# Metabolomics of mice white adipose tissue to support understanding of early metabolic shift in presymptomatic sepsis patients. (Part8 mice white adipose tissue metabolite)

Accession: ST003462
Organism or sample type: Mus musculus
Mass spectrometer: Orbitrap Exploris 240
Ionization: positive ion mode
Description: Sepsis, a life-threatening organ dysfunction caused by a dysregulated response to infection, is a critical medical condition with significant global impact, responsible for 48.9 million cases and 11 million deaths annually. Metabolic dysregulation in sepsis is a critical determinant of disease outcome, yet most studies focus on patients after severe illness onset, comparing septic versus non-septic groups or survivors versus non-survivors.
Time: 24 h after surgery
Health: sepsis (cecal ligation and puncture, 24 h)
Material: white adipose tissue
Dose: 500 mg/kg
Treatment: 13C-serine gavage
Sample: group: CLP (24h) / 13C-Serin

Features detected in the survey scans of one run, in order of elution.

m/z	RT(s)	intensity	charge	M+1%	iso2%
147.076	130	2.1e5	-	-	-
176.985	130	1.6e5	-	-	-
96.044	131	1.9e5	-	-	-
203.223	131	1.4e5	-	-	-
230.113	131	1.3e5	-	-	-
189.123	131	1.8e5	-	-	-
219.134	133	1.3e6	1	9	-
112.051	135	8.7e5	1	4	-
308.064	135	2.6e5	1	10	-
141.959	135	1.9e5	-	-	-
118.086	136	9.7e5	-	-	-
114.091	136	2.1e5	-	-	-
235.640	137	1.6e5	2	24	-
186.112	138	2.1e5	1	9	-
104.053	140	1.4e6	1	5	5
249.983	140	2.5e5	-	-	-
102.055	140	1.8e5	-	-	-
353.029	140	1.4e5	-	-	-
274.187	145	7.9e5	1	11	-
141.066	148	2.9e5	1	7	-
85.028	148	1.4e5	-	-	-
260.197	149	4.2e5	1	13	-
161.092	149	4.0e5	1	6	-
179.048	149	2.7e5	-	-	-
362.010	149	2.5e5	1	16	-
114.091	153	2.2e5	-	-	-
219.098	153	2.0e5	1	14	-
118.086	155	9.6e5	-	-	-
130.050	156	6.7e5	-	-	-
102.055	156	2.6e5	-	-	-
218.114	157	1.8e5	-	-	-
200.103	157	1.6e5	-	-	-
201.087	157	1.5e5	1	8	-
84.044	158	6.5e5	1	5	-
245.077	159	2.1e5	1	11	-
154.097	160	2.7e5	1	7	-
86.096	160	2.7e5	1	6	-
116.071	161	3.5e5	1	5	-
172.097	161	1.8e5	-	-	-
260.197	163	7.3e5	1	13	-
118.086	164	9.3e5	-	-	-
229.155	165	5.4e5	1	11	-
269.161	166	2.9e5	1	13	-
124.039	169	3.3e5	1	6	-
309.138	169	1.8e5	1	19	-
187.058	172	1.4e5	-	-	-
324.059	174	1.5e5	1	10	-
112.051	175	1.7e5	-	-	-
192.159	176	1.7e5	1	9	-
310.176	177	1.3e5	1	15	-
215.648	178	2.0e5	2	16	-
247.129	183	8.1e5	1	10	-
189.123	185	1.4e6	1	8	-
72.081	185	2.4e5	-	-	-
204.087	187	2.3e5	-	-	-
118.086	190	9.3e5	-	-	-
212.113	190	1.8e5	1	9	-
118.086	195	9.0e5	-	-	-
306.159	196	3.9e5	1	12	4
135.969	196	4.2e5	1	3	20
264.873	197	3.3e5	1	7	-
88.076	197	2.3e5	-	-	-
191.103	198	1.8e5	1	8	-
203.139	198	1.6e5	1	11	-
139.050	200	6.8e5	1	8	-
278.117	200	2.8e5	1	9	-
73.969	201	2.9e5	-	-	-
266.075	201	2.5e5	1	11	-
118.086	202	8.9e5	-	-	-
251.106	202	2.5e5	1	10	5
88.076	206	2.3e5	-	-	-
118.086	207	9.1e5	-	-	-
389.214	208	2.1e5	1	15	-
246.145	210	2.9e5	1	10	-
177.956	211	1.6e5	-	-	-
89.964	212	7.8e5	1	3	-
152.057	212	5.1e5	1	6	-
175.108	213	3.5e5	1	8	-
72.081	213	1.4e5	-	-	-
205.118	213	1.3e5	1	14	-
107.070	214	5.5e5	1	4	2
89.060	214	3.3e5	1	4	-
124.097	214	1.3e5	-	-	-
118.086	220	8.7e5	-	-	-
263.889	220	2.7e5	1	7	-
282.883	220	1.3e5	-	-	-
136.062	221	5.6e5	1	5	-
118.086	225	8.6e5	-	-	-
186.058	225	3.2e5	1	9	6
89.964	226	7.7e5	-	-	-
246.145	226	4.7e5	1	10	-
87.044	227	2.1e5	-	-	-
232.027	230	3.1e5	1	6	10
69.070	230	1.8e5	-	-	-
99.080	231	2.3e5	1	8	-
114.055	232	2.0e5	1	7	-
118.086	232	9.0e5	-	-	-
118.086	236	1.0e6	-	-	-
142.165	237	1.4e5	-	-	-
375.235	239	5.5e5	1	15	-
